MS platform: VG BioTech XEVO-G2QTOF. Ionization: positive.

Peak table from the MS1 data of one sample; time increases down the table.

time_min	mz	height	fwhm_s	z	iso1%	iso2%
4.91	323.257	9.3e2	2	1	31	-
4.91	163.039	5.0e2	7	-	-	-
4.91	484.280	4.1e2	2	-	-	-
4.91	609.181	6.9e2	1	-	-	-
4.91	539.342	3.7e2	2	-	-	-
4.92	458.216	5.8e2	1	-	-	-
4.92	377.293	4.1e2	2	-	-	-
4.92	521.332	4.5e2	1	-	-	-
4.92	501.210	9.0e2	2	-	-	-
4.92	581.208	6.7e2	5	-	-	-
4.92	305.248	6.1e2	1	-	-	-
4.92	549.130	5.4e2	1	-	-	-
4.92	630.278	4.0e2	1	-	-	-
4.92	209.154	7.9e2	3	-	-	-
4.92	339.253	7.9e2	1	-	-	-
4.92	169.122	4.2e2	1	-	-	-
4.93	421.185	1.0e3	2	-	-	-
4.93	495.163	9.2e2	1	-	-	-
4.93	357.258	3.8e2	1	-	-	-
4.93	133.101	1.0e3	2	-	-	-
4.93	465.196	5.2e2	3	-	-	-
4.93	618.240	7.1e2	2	1	36	-
4.93	502.259	4.1e2	2	-	-	-
4.93	440.207	5.2e2	2	-	-	-
4.93	502.265	4.9e2	3	-	-	-
4.93	835.282	4.1e2	1	-	-	-
4.93	449.109	4.0e2	1	-	-	-
4.94	321.242	7.1e2	2	1	30	-
4.94	357.267	4.4e2	2	-	-	-
4.94	650.233	4.0e2	0	-	-	-
4.94	609.159	5.7e2	1	-	-	-
4.94	527.195	4.4e2	1	-	-	-
4.95	495.172	6.3e2	2	-	-	-
4.95	321.238	4.1e2	1	-	-	-
4.95	110.021	3.8e2	1	-	-	-
4.95	163.038	5.1e2	2	-	-	-
4.96	158.004	4.0e2	3	-	-	-
4.96	421.183	5.0e2	2	-	-	-
4.96	449.104	3.8e2	1	-	-	-
4.96	622.261	4.6e2	2	-	-	-
4.97	630.274	1.0e3	3	-	-	-
4.97	111.020	1.0e3	7	-	-	-
4.97	110.020	5.5e2	4	-	-	-
4.98	835.274	1.0e3	2	-	-	-
4.98	836.290	3.6e2	1	-	-	-
4.98	621.256	8.9e2	1	-	-	-
4.98	211.168	3.6e2	1	-	-	-
4.98	835.294	6.2e2	2	-	-	-
4.98	631.281	3.7e2	2	-	-	-
4.99	112.018	5.3e2	4	-	-	-
4.99	449.112	4.2e2	3	-	-	-
4.99	128.951	4.1e2	2	-	-	-
4.99	130.968	4.6e2	1	-	-	-
4.99	839.323	3.9e2	0	-	-	-
5.00	449.107	3.8e2	1	-	-	-
5.00	777.256	6.9e2	3	-	-	-
5.00	158.001	4.6e2	2	-	-	-
5.01	510.177	5.7e2	1	-	-	-
5.02	662.243	3.7e2	1	-	-	-
5.02	646.262	5.7e2	2	-	-	-
5.03	533.187	3.9e2	1	-	-	-
5.03	589.131	4.3e2	1	-	-	-
5.03	1169.340	6.8e2	1	-	-	-
5.03	307.264	5.4e2	2	-	-	-
5.04	175.148	3.9e2	4	-	-	-
5.04	648.181	5.6e2	2	-	-	-
5.04	589.137	7.2e2	2	1	39	14
5.04	586.246	3.8e2	1	-	-	-
5.05	610.155	1.0e3	1	-	-	-
5.05	1153.358	4.5e2	1	-	-	-
5.05	1152.330	6.0e2	2	-	-	-
5.05	763.134	4.2e2	3	-	-	-
5.05	1153.338	7.9e2	1	-	-	-
5.05	449.107	4.1e2	2	-	-	-
5.05	763.152	3.7e2	1	-	-	-
5.06	1171.395	4.3e2	2	-	-	-
5.06	482.183	3.7e2	2	-	-	-
5.06	321.246	4.7e2	1	-	-	-
5.06	511.187	8.9e2	3	1	19	-
5.06	589.140	8.6e2	2	-	-	-
5.06	610.167	6.0e2	1	-	-	-
5.06	1053.385	3.7e2	1	-	-	-
5.06	481.187	9.5e2	3	-	-	-
5.06	547.217	4.4e2	1	-	-	-
5.06	1071.380	4.2e2	1	-	-	-
5.07	511.200	6.6e2	1	-	-	-
5.07	339.254	4.6e2	3	-	-	-
5.07	610.155	1.1e3	0	-	-	-
5.07	1152.324	7.2e2	1	-	-	-
5.07	1252.331	5.4e2	1	-	-	-
5.07	632.278	3.8e2	1	-	-	-
5.07	1153.353	5.7e2	1	-	-	-
5.07	761.127	3.7e2	1	-	-	-
5.08	511.194	7.1e2	1	-	-	-
5.08	589.131	6.5e2	1	-	-	-
5.08	221.118	3.7e2	2	-	-	-
5.08	209.157	4.4e2	1	-	-	-
5.08	581.197	4.1e2	2	-	-	-
5.08	441.306	3.9e2	1	-	-	-
5.08	610.148	8.0e2	1	-	-	-
5.08	1169.387	7.3e2	1	-	-	-
5.08	649.286	4.6e2	3	-	-	-
5.08	1170.338	4.3e2	1	-	-	-
5.09	763.127	3.8e2	1	1	53	-
5.09	546.188	3.6e2	1	-	-	-
5.09	648.176	6.7e2	2	-	-	-
5.09	457.205	5.0e2	1	-	-	-
5.10	467.243	9.9e2	3	-	-	-
5.10	763.139	6.0e2	2	-	-	-
5.10	666.187	4.7e2	1	-	-	-
5.10	492.182	3.8e2	1	-	-	-
5.10	1258.353	3.6e2	1	-	-	-
5.11	192.147	5.0e2	3	-	-	-
5.11	439.195	4.3e2	2	-	-	-
5.11	635.231	6.6e2	1	-	-	-
5.11	635.215	6.0e2	1	-	-	-
5.11	648.294	5.3e2	1	-	-	-
5.12	1258.368	4.9e2	1	-	-	-
5.12	1257.348	4.2e2	1	-	-	-
5.12	627.159	5.6e2	1	-	-	-
5.12	1257.395	5.5e2	0	1	48	-
5.13	635.221	7.8e2	2	-	-	-
5.13	615.194	5.3e2	1	-	-	-
5.14	111.020	8.8e2	3	-	-	-
5.14	1257.371	4.2e2	1	-	-	-
5.14	481.174	5.0e2	1	-	-	-
5.14	523.350	3.9e2	1	-	-	-
5.15	163.041	4.0e2	1	-	-	-
5.15	209.152	4.0e2	1	-	-	-
5.15	372.188	4.8e2	1	-	-	-
5.15	545.197	4.0e2	1	-	-	-
5.16	818.276	6.8e2	1	-	-	-
5.16	307.265	4.3e2	1	-	-	-
5.16	1256.385	4.1e2	0	-	-	-
5.16	649.181	8.3e2	1	-	-	-
5.17	314.140	5.2e2	2	-	-	-
5.17	590.145	5.1e2	2	-	-	-
5.17	663.121	4.8e2	1	-	-	-
5.17	493.182	4.2e2	2	-	-	-
5.17	1017.366	6.1e2	1	1	43	-
5.17	609.171	5.4e2	1	-	-	-
5.18	590.136	4.7e2	1	-	-	-
5.18	527.207	3.9e2	1	-	-	-
5.18	591.149	3.6e2	1	-	-	-
5.18	527.185	6.5e2	1	-	-	-
5.18	818.292	7.0e2	3	-	-	-
5.18	537.218	7.0e2	2	-	-	-
5.18	646.262	8.8e2	1	-	-	-
5.18	463.175	4.7e2	1	-	-	-
5.19	818.283	8.4e2	3	1	44	28
5.19	1017.355	4.4e2	1	1	76	-
5.19	642.188	7.6e2	4	-	-	-
5.19	663.112	6.9e2	3	-	-	-
5.19	511.198	4.9e2	1	-	-	-
5.19	621.359	3.6e2	1	-	-	-
5.19	482.189	7.2e2	4	-	-	-
5.20	537.222	4.8e2	2	-	-	-
5.20	482.182	4.0e2	3	-	-	-
5.20	439.284	8.7e2	3	1	22	-
5.23	112.017	5.6e2	2	-	-	-
5.24	642.189	6.4e2	1	1	24	-
5.24	158.961	9.2e2	10	-	-	-
5.24	663.123	4.2e2	1	-	-	-
5.24	158.002	3.8e2	1	-	-	-
5.25	611.180	4.1e2	0	-	-	-
5.25	627.174	5.4e2	2	-	-	-
5.25	595.186	4.1e2	1	-	-	-
5.26	1117.331	5.0e2	2	-	-	-
5.26	595.198	3.8e2	1	1	53	-
5.26	608.146	8.4e2	1	-	-	-
5.26	690.225	9.7e2	2	1	40	-
5.27	530.208	5.4e2	2	-	-	-
5.27	491.164	5.1e2	1	-	-	-
5.27	591.098	4.6e2	2	-	-	-
5.27	1118.347	3.6e2	0	-	-	-
5.27	467.175	5.8e2	1	-	-	-
5.28	579.191	4.5e2	2	1	36	-
5.28	747.135	4.9e2	2	-	-	-
5.28	690.215	4.5e2	1	-	-	-
5.28	573.147	1.0e3	3	-	-	-
5.28	1120.345	7.8e2	1	-	-	-
5.29	612.170	5.8e2	2	-	-	-
5.29	643.385	4.1e2	2	-	-	-
5.29	1140.353	9.8e2	1	-	-	-
5.29	749.122	4.0e2	0	-	-	-
5.29	467.167	8.4e2	2	-	-	-
5.29	247.134	4.6e2	1	-	-	-
5.29	468.176	3.6e2	3	-	-	-
5.29	598.197	5.4e2	1	-	-	-
5.29	818.272	4.8e2	2	-	-	-
5.29	762.274	4.4e2	2	-	-	-
5.29	1121.358	3.8e2	3	-	-	-
5.30	530.215	6.9e2	1	-	-	-
5.30	1141.376	3.7e2	2	-	-	-
5.30	475.174	8.3e2	4	-	-	-
5.30	818.289	5.8e2	2	1	31	-
5.30	495.193	7.4e2	3	1	15	-
5.30	485.205	4.0e2	4	-	-	-
5.30	449.191	4.6e2	2	-	-	-
5.30	1040.378	3.9e2	1	-	-	-
5.30	1120.351	1.0e3	1	1	45	15
5.30	612.165	6.0e2	1	-	-	-
5.31	467.172	9.2e2	2	-	-	-
5.31	1039.395	7.8e2	3	-	-	-
5.31	761.243	4.7e2	1	-	-	-
5.31	1218.306	8.4e2	1	-	-	-
5.31	449.197	7.1e2	4	-	-	-
5.32	1219.337	7.8e2	3	1	36	-
5.32	632.184	7.1e2	1	-	-	-
5.32	1120.365	6.4e2	1	-	-	-
5.32	158.963	4.4e2	1	-	-	-
5.32	1219.315	5.6e2	1	1	51	-
5.32	510.182	4.9e2	1	-	-	-
5.32	1120.329	4.7e2	1	-	-	-
5.32	1039.384	3.6e2	1	-	-	-
5.32	1140.367	8.8e2	1	-	-	-
5.32	561.728	4.0e2	2	-	-	-
5.33	467.197	5.5e2	2	-	-	-
5.33	749.122	3.6e2	2	-	-	-
5.33	612.268	5.8e2	1	-	-	-
5.33	914.798	3.6e2	1	-	-	-
5.33	533.261	8.7e2	3	-	-	-
5.33	565.212	7.0e2	1	-	-	-
5.33	747.147	4.2e2	1	-	-	-
5.33	428.195	3.8e2	1	-	-	-
5.33	495.188	6.4e2	1	-	-	-
5.33	719.322	6.4e2	1	1	38	-
5.34	594.156	9.8e2	3	1	29	-
5.34	573.143	7.5e2	1	1	35	-
5.34	467.163	5.2e2	1	-	-	-
5.34	209.153	4.2e2	3	-	-	-
5.34	583.228	5.1e2	2	-	-	-
5.34	307.168	4.3e2	3	-	-	-
5.34	276.621	4.1e2	1	2	57	-
5.34	611.209	3.9e2	1	-	-	-
5.34	552.238	9.7e2	1	-	-	-
5.34	719.332	4.7e2	1	-	-	-
5.34	535.197	4.0e2	1	-	-	-
5.34	632.283	3.9e2	1	-	-	-
5.35	610.711	5.0e2	3	-	-	-
5.35	1140.353	3.9e2	1	-	-	-
5.35	467.244	3.6e2	1	-	-	-
5.35	495.194	3.9e2	1	-	-	-
5.35	1140.369	3.6e2	1	-	-	-
5.35	125.058	3.6e2	3	-	-	-
5.35	583.220	5.3e2	4	1	29	-
5.35	303.137	3.8e2	1	-	-	-
5.35	209.156	3.6e2	1	-	-	-
5.36	435.254	6.0e2	1	-	-	-
5.36	719.311	4.1e2	1	-	-	-
5.36	276.626	4.0e2	1	-	-	-
5.36	437.238	3.6e2	2	-	-	-
5.36	738.337	8.2e2	3	-	-	-
5.36	761.259	4.5e2	1	-	-	-
5.36	650.187	5.3e2	1	1	38	-
5.36	517.188	4.3e2	2	-	-	-
5.36	442.303	4.2e2	1	-	-	-
5.36	484.208	6.3e2	1	1	38	-
5.36	707.357	5.3e2	0	-	-	-
5.37	441.299	1.0e3	2	-	-	-
5.37	423.288	6.2e2	2	-	-	-
5.37	454.273	5.4e2	1	1	35	-
5.37	594.167	6.1e2	1	-	-	-
5.37	557.216	4.3e2	2	-	-	-
5.37	535.197	4.0e2	1	1	52	-
5.38	726.387	4.7e2	1	-	-	-
5.39	465.189	8.1e2	1	-	-	-
5.39	593.136	3.7e2	1	-	-	-
5.39	442.264	4.1e2	2	-	-	-
5.39	167.142	5.3e2	2	-	-	-
5.40	593.164	6.5e2	1	-	-	-
5.40	483.194	7.2e2	0	-	-	-
5.40	554.254	4.1e2	1	1	42	-
5.40	494.186	4.0e2	1	-	-	-
5.40	483.209	7.6e2	1	-	-	-
5.40	185.152	6.2e2	2	-	-	-
5.40	493.195	5.1e2	1	-	-	-
5.40	493.179	7.5e2	1	-	-	-
5.41	579.181	4.6e2	2	-	-	-
5.41	579.200	5.6e2	1	-	-	-
5.41	553.238	7.0e2	1	-	-	-
5.41	465.197	5.2e2	1	-	-	-
5.41	158.961	8.9e2	5	-	-	-
5.42	566.207	1.1e3	2	-	-	-
5.42	649.413	4.8e2	1	-	-	-
5.42	619.272	3.7e2	1	-	-	-
5.42	593.152	3.6e2	1	-	-	-
5.42	579.191	8.4e2	4	-	-	-
5.43	678.252	4.2e2	1	-	-	-
5.43	111.020	9.6e2	4	-	-	-
5.43	110.019	3.8e2	3	-	-	-
5.43	549.220	3.7e2	1	-	-	-
5.44	112.017	5.0e2	2	-	-	-
5.44	592.146	4.3e2	1	-	-	-
5.44	592.164	5.8e2	2	-	-	-
5.44	567.215	3.8e2	1	-	-	-
5.44	512.231	4.5e2	1	-	-	-
5.44	648.424	4.1e2	1	-	-	-
5.44	514.231	3.9e2	1	-	-	-
5.44	513.220	6.1e2	1	-	-	-
5.44	638.195	7.4e2	3	-	-	-
5.45	566.216	9.8e2	5	-	-	-
5.45	499.229	5.0e2	1	-	-	-
5.45	557.135	4.6e2	1	-	-	-
5.45	317.197	5.1e2	1	-	-	-
5.45	488.196	4.2e2	2	-	-	-
5.45	145.049	3.8e2	2	-	-	-
5.46	567.207	4.9e2	1	-	-	-
5.46	555.133	4.6e2	2	-	-	-
5.46	495.205	5.2e2	1	-	-	-
5.46	155.107	4.1e2	4	-	-	-
5.46	579.206	3.6e2	2	-	-	-
5.46	640.191	9.0e2	1	1	54	29
5.46	511.196	5.1e2	3	-	-	-
5.46	555.143	4.7e2	2	-	-	-
5.46	259.081	4.6e2	1	-	-	-
5.46	591.137	3.9e2	1	-	-	-
5.46	513.218	9.5e2	1	-	-	-
5.46	295.103	8.2e2	3	-	-	-
5.46	547.207	7.1e2	1	-	-	-
5.47	499.190	3.7e2	1	-	-	-
5.47	567.215	4.1e2	1	-	-	-
5.47	263.164	4.6e2	2	-	-	-
5.47	494.295	8.6e2	1	-	-	-
5.47	579.195	5.4e2	1	-	-	-
5.48	557.140	3.7e2	1	-	-	-
5.48	281.174	3.6e2	3	-	-	-
5.48	667.193	1.0e3	2	-	-	-
5.48	547.197	6.1e2	1	-	-	-
5.48	1071.374	4.4e2	1	-	-	-
5.48	163.039	4.1e2	2	-	-	-
5.48	668.177	3.7e2	1	-	-	-
5.48	594.172	3.9e2	1	-	-	-
5.48	628.159	5.7e2	0	-	-	-
5.48	1053.356	7.5e2	1	-	-	-
5.48	639.213	5.7e2	1	-	-	-
5.49	530.200	7.3e2	3	-	-	-
5.49	1054.406	3.8e2	1	-	-	-
5.49	500.194	3.6e2	1	-	-	-
5.49	1133.343	5.7e2	1	-	-	-
5.49	466.270	5.5e2	0	1	28	-
5.49	1072.404	4.9e2	1	1	24	-
5.49	763.120	4.5e2	1	-	-	-
5.49	1291.347	4.9e2	3	-	-	-
5.49	153.127	3.9e2	4	-	-	-
5.50	1054.376	9.5e2	2	1	39	19
5.50	763.134	7.1e2	3	-	-	-
5.50	667.202	6.3e2	1	1	56	-
5.50	1171.357	9.6e2	2	-	-	-
5.50	1133.331	6.2e2	3	-	-	-
5.50	628.154	5.4e2	1	-	-	-
5.50	1154.331	5.1e2	1	-	-	-
5.50	765.133	4.2e2	1	-	-	-
5.50	667.178	1.0e3	2	1	47	-
5.51	1071.385	9.5e2	2	-	-	-
5.51	133.100	6.1e2	4	-	-	-
5.51	191.143	6.8e2	3	-	-	-
5.51	1072.385	7.3e2	2	-	-	-
5.51	209.154	5.0e2	2	-	-	-
5.52	586.231	7.1e2	4	-	-	-
5.52	1171.390	4.8e2	1	-	-	-
5.52	500.206	4.6e2	2	-	-	-
5.52	1054.377	1.1e3	1	1	36	-
5.52	1252.308	7.2e2	2	1	29	-
5.52	628.164	7.2e2	2	-	-	-
5.52	668.184	5.6e2	2	-	-	-
5.52	1072.390	5.6e2	2	-	-	-
5.53	1251.335	1.1e3	1	-	-	-
5.53	133.104	3.7e2	1	-	-	-
5.53	1251.290	9.9e2	2	-	-	-
5.53	530.200	7.3e2	1	-	-	-
5.53	565.216	6.1e2	1	-	-	-
5.53	1054.381	6.6e2	1	-	-	-
5.53	527.140	4.5e2	2	-	-	-
5.54	609.156	6.9e2	3	-	-	-
5.54	1290.339	5.5e2	1	-	-	-
5.54	628.172	4.5e2	1	-	-	-
5.54	163.040	3.8e2	2	-	-	-
5.54	1170.397	4.7e2	1	-	-	-
5.54	628.153	4.5e2	1	-	-	-
5.54	1053.381	9.7e2	1	-	-	-
5.54	511.185	5.1e2	1	-	-	-
5.54	1252.342	3.6e2	1	-	-	-
5.55	259.207	5.4e2	1	-	-	-
5.55	565.203	4.0e2	1	-	-	-
5.55	763.137	5.2e2	1	-	-	-
5.56	481.188	5.9e2	2	-	-	-
5.56	500.196	3.7e2	1	-	-	-
5.56	1171.367	4.6e2	1	-	-	-
5.56	763.148	4.1e2	2	-	-	-
5.57	568.216	7.3e2	2	1	48	-
5.57	763.134	6.9e2	2	-	-	-
5.57	1170.366	6.5e2	1	-	-	-
5.57	763.122	5.0e2	1	1	33	71
5.57	667.180	3.6e2	2	-	-	-
5.58	1169.378	4.5e2	1	-	-	-
5.58	761.131	3.9e2	1	-	-	-
5.58	510.189	9.1e2	1	1	24	-
5.58	510.181	5.4e2	1	1	41	-
5.58	565.220	3.9e2	1	-	-	-
